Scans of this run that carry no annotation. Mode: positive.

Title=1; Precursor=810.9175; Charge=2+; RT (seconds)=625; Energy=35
Mass Intensity
666.069 238
680.056 841
680.943 65
722.658 233
728.058 63
736.381 1000
736.990 658
787.879 182
788.531 157
793.158 126
801.664 59
994.436 69
1065.464 132
1066.519 67
1164.504 280
1165.528 168
1221.563 121
1222.545 79

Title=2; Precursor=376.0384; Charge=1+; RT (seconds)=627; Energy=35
Mass Intensity
308.003 1000

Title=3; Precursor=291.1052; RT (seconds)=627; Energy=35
Mass Intensity
129.117 1000
185.120 261
245.170 41
273.068 144

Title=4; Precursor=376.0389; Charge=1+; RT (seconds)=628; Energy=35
Mass Intensity
307.993 1000

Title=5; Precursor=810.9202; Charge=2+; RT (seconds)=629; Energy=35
Mass Intensity
666.055 227
679.879 612
680.506 399
722.657 268
727.659 71
736.324 1000
736.967 841
787.853 193
788.535 149
793.159 146
794.055 77
994.470 71
1065.477 122
1066.464 67
1164.522 316
1165.557 160
1221.529 135
1222.585 70

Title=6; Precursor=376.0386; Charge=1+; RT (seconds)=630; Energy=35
Mass Intensity
307.980 1000

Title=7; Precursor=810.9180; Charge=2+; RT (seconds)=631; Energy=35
Mass Intensity
666.109 250
680.032 813
680.944 92
722.708 260
727.999 84
736.334 951
736.962 1000
788.126 367
793.113 119
794.048 62
801.625 54
994.436 75
1065.522 156
1066.503 61
1164.503 348
1165.530 169
1221.511 147
1222.524 87

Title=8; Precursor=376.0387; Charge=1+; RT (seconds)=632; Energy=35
Mass Intensity
307.963 1000

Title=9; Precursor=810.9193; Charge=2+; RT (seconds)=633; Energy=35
Mass Intensity
666.175 165
679.862 325
680.487 252
722.615 135
727.751 40
736.587 1000
737.482 90
788.105 177
793.280 75
801.690 46
994.469 43
1065.403 79
1066.448 45
1164.527 185
1165.544 95
1221.590 75
1222.577 40

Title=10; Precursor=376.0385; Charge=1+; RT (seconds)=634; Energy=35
Mass Intensity
307.974 1000

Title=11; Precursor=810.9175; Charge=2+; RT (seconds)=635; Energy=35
Mass Intensity
666.076 138
680.050 546
680.927 47
722.388 85
722.998 76
727.622 42
736.556 1000
737.445 81
787.875 102
788.562 95
793.569 67
801.728 38
994.448 44
1065.480 74
1164.509 181
1165.522 105
1221.555 82
1222.520 35

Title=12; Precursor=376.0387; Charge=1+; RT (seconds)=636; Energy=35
Mass Intensity
307.978 1000

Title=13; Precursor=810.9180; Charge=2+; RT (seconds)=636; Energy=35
Mass Intensity
665.836 97
666.521 65
679.821 303
680.438 248
722.666 139
727.604 32
736.596 1000
737.435 72
788.110 171
793.526 53
801.713 35
994.438 40
1065.499 77
1066.481 35
1164.509 172
1165.552 90
1221.558 68
1222.612 37

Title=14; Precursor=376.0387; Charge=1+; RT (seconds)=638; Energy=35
Mass Intensity
307.981 1000

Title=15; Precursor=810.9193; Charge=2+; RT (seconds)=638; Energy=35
Mass Intensity
665.853 121
666.465 120
679.874 579
680.503 370
722.446 123
723.099 92
727.668 80
736.368 1000
737.006 751
788.110 312
793.187 125
794.134 60
994.455 76
1065.473 114
1164.483 270
1165.590 155
1221.554 127
1222.584 79

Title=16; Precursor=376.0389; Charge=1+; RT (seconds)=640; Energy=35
Mass Intensity
307.970 1000

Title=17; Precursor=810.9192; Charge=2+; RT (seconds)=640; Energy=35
Mass Intensity
666.065 141
679.796 300
680.487 298
722.602 150
728.115 37
736.593 1000
737.464 80
788.123 213
793.225 73
793.926 30
801.686 35
994.385 39
1065.447 76
1066.537 33
1164.526 179
1165.534 100
1221.560 79
1222.565 47

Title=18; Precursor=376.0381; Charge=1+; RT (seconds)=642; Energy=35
Mass Intensity
307.981 1000

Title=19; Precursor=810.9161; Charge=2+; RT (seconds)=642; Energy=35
Mass Intensity
665.909 86
666.520 72
679.832 311
680.459 285
722.352 68
723.045 70
727.773 47
736.555 1000
737.460 84
788.122 178
793.151 75
794.045 44
801.662 43
1065.470 76
1164.523 157
1165.548 88
1221.573 68
1222.610 53

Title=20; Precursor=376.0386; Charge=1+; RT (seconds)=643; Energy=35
Mass Intensity
307.986 1000

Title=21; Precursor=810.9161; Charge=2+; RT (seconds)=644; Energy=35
Mass Intensity
666.195 155
680.034 541
680.900 54
722.365 87
723.013 77
727.684 63
736.603 1000
737.469 80
788.058 185
793.258 76
994.495 39
1065.460 74
1066.490 46
1164.506 186
1165.553 103
1221.513 90
1222.570 38

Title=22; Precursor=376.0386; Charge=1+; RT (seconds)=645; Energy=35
Mass Intensity
307.923 1000

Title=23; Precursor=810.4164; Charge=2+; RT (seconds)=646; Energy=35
Mass Intensity
666.045 122
680.049 508
681.019 41
722.647 155
728.022 48
736.597 1000
737.526 49
788.137 182
793.163 69
801.612 35
994.462 46
1065.493 76
1066.439 36
1164.519 164
1165.588 80
1221.535 63
1222.577 47

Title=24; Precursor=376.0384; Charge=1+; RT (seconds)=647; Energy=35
Mass Intensity
307.941 1000

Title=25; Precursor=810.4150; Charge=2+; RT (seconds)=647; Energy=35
Mass Intensity
665.843 84
666.460 65
679.824 297
680.489 276
722.717 178
727.747 47
736.590 1000
737.469 79
788.133 179
793.242 70
994.440 45
1065.451 63
1066.439 42
1164.515 171
1165.539 110
1221.594 76
1222.692 39

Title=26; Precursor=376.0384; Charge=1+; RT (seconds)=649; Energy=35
Mass Intensity
307.966 1000

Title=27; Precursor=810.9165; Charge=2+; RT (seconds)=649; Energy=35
Mass Intensity
665.845 99
666.507 59
680.058 503
680.971 38
722.601 144
727.728 52
736.606 1000
737.440 79
788.109 173
793.627 69
801.677 38
994.490 45
1065.457 78
1066.497 37
1164.535 177
1165.541 99
1221.532 67
1222.618 41

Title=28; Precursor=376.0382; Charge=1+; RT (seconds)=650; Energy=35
Mass Intensity
307.991 1000

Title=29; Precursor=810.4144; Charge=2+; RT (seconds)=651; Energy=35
Mass Intensity
666.090 142
679.824 281
680.466 262
722.394 83
723.025 59
727.689 42
736.567 1000
737.451 75
788.097 199
793.225 77
994.420 40
1065.490 85
1066.472 31
1164.522 171
1165.548 96
1221.549 95
1222.624 36

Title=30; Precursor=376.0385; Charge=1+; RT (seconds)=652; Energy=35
Mass Intensity
307.959 1000

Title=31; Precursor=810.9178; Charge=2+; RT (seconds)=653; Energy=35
Mass Intensity
665.854 133
666.534 113
680.075 859
680.982 64
722.619 208
728.098 75
736.400 1000
737.025 736
787.959 241
788.753 112
793.496 96
794.154 58
994.485 61
1065.465 129
1164.554 290
1165.515 142
1221.533 119
1222.561 74

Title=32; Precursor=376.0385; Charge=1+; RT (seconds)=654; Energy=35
Mass Intensity
307.966 1000

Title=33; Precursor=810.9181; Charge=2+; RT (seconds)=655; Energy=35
Mass Intensity
665.847 154
666.542 119
679.823 512
680.462 419
722.637 214
727.736 80
736.381 1000
736.994 713
788.085 311
793.204 116
801.614 52
994.436 66
1065.465 129
1066.472 63
1164.525 275
1165.579 152
1221.547 114
1222.556 73

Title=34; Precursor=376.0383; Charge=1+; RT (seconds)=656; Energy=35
Mass Intensity
307.960 1000

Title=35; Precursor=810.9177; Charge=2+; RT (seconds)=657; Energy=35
Mass Intensity
666.097 255
680.100 823
681.035 90
722.592 226
727.697 97
736.334 1000
737.022 745
787.874 238
788.545 163
793.228 130
793.985 59
994.423 64
1065.480 141
1066.478 69
1164.492 252
1165.516 153
1221.572 126
1222.544 83

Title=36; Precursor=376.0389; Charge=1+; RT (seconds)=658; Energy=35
Mass Intensity
307.978 1000

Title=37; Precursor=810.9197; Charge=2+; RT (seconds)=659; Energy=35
Mass Intensity
666.048 261
680.065 875
680.971 66
722.629 236
727.987 83
736.368 1000
737.023 763
788.139 305
793.208 120
794.109 51
801.709 52
994.444 65
1065.473 121
1066.477 61
1164.520 274
1165.526 125
1221.534 135
1222.576 81

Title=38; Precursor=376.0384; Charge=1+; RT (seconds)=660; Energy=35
Mass Intensity
307.973 1000

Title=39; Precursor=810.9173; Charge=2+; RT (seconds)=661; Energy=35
Mass Intensity
666.102 145
680.073 516
680.998 45
722.364 92
723.053 80
727.703 52
736.573 1000
737.463 84
787.869 103
788.616 99
793.239 74
994.442 42
1065.510 81
1066.536 40
1164.515 184
1165.545 96
1221.536 70
1222.567 40

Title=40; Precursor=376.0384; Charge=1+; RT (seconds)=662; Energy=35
Mass Intensity
307.970 1000

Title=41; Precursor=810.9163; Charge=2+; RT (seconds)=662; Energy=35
Mass Intensity
665.884 80
666.517 64
680.017 539
680.918 47
722.364 79
723.050 64
727.628 40
736.583 1000
737.461 77
788.128 174
793.576 87
801.682 39
994.466 37
1065.491 68
1164.509 167
1165.558 100
1221.551 73
1222.609 56

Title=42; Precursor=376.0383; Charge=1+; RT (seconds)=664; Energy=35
Mass Intensity
307.964 1000

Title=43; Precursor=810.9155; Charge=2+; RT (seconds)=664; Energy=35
Mass Intensity
666.081 118
679.808 277
680.456 297
722.662 123
727.700 51
736.580 1000
737.442 64
788.077 190
792.896 38
793.615 68
994.459 38
1065.428 86
1066.505 38
1164.508 179
1165.552 92
1221.560 72
1222.591 36

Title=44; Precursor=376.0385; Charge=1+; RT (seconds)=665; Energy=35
Mass Intensity
307.986 1000

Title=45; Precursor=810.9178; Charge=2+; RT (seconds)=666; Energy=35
Mass Intensity
665.852 95
666.540 67
679.801 291
680.492 285
722.609 158
727.655 45
736.572 1000
737.451 72
788.133 176
793.450 71
801.676 50
994.423 41
1065.501 71
1066.538 45
1164.473 179
1165.521 119
1221.527 81
1222.553 39

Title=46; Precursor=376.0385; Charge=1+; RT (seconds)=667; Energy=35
Mass Intensity
307.957 1000

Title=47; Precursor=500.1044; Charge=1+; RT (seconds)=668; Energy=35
Mass Intensity
277.084 263
303.025 55
321.017 625
338.930 96
464.899 1000
482.038 136
482.944 769

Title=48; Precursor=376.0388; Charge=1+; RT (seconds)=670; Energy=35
Mass Intensity
307.992 1000

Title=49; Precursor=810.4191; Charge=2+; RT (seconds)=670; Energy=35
Mass Intensity
665.831 139
666.464 126
679.999 840
680.966 88
722.622 249
727.746 92
736.350 1000
737.002 724
788.130 311
793.539 136
801.585 57
994.403 63
1065.428 128
1066.522 63
1164.527 273
1165.566 167
1221.542 123
1222.585 68

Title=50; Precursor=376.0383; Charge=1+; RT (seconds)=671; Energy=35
Mass Intensity
307.964 1000

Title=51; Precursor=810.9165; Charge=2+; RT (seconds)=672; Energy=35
Mass Intensity
665.853 82
666.555 63
679.801 309
680.479 272
722.664 159
727.762 47
736.582 1000
737.460 72
788.139 182
793.424 48
801.669 39
994.436 34
1065.450 83
1066.497 43
1164.496 156
1165.545 97
1221.571 63
1222.588 41

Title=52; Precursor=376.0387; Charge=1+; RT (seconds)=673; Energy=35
Mass Intensity
307.957 1000

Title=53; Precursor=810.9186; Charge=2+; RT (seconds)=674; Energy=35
Mass Intensity
666.103 242
679.872 532
680.495 387
722.413 126
723.135 86
728.073 65
736.352 1000
737.021 717
788.180 292
793.200 129
793.985 53
994.450 63
1065.478 123
1066.454 74
1164.491 265
1165.540 156
1221.556 111
1222.579 79

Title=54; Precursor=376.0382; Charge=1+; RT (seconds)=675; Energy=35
Mass Intensity
307.941 1000

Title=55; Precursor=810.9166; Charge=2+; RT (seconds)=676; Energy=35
Mass Intensity
666.098 247
680.077 822
680.919 69
722.404 133
723.091 122
727.696 96
736.361 1000
737.004 766
787.883 170
788.514 151
793.211 109
801.709 55
994.387 72
1065.490 132
1164.496 284
1165.555 147
1221.609 92
1222.567 68

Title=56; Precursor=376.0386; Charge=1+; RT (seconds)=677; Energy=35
Mass Intensity
307.985 1000

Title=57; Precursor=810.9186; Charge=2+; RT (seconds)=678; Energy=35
Mass Intensity
666.028 276
680.053 871
680.967 86
722.595 260
727.671 59
736.364 1000
737.016 729
787.886 162
788.536 160
793.413 64
794.038 54
801.716 55
994.427 69
1065.443 135
1164.515 260
1165.578 146
1221.580 104
1222.549 66

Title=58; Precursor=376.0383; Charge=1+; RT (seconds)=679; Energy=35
Mass Intensity
307.947 1000

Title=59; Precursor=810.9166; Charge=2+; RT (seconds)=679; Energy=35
Mass Intensity
666.029 145
680.056 521
722.381 90
723.053 71
727.652 38
736.579 1000
737.464 74
787.939 146
788.670 76
793.570 76
801.684 41
994.516 45
1065.506 74
1066.496 41
1164.529 178
1165.535 88
1221.553 74
1222.568 44

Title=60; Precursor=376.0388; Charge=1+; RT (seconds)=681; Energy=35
Mass Intensity
307.993 1000

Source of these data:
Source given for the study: Eucalyptus camaldulensis
Mass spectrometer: LTQ-FT (Thermo Fisher Scientific)
Sample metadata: isolate: KDRI2022_SE32_EC0001; organism: Eucalyptus camaldulensis; tissue: leaf
Project: Eucalyptus camaldulensis leaf metabolite analysis
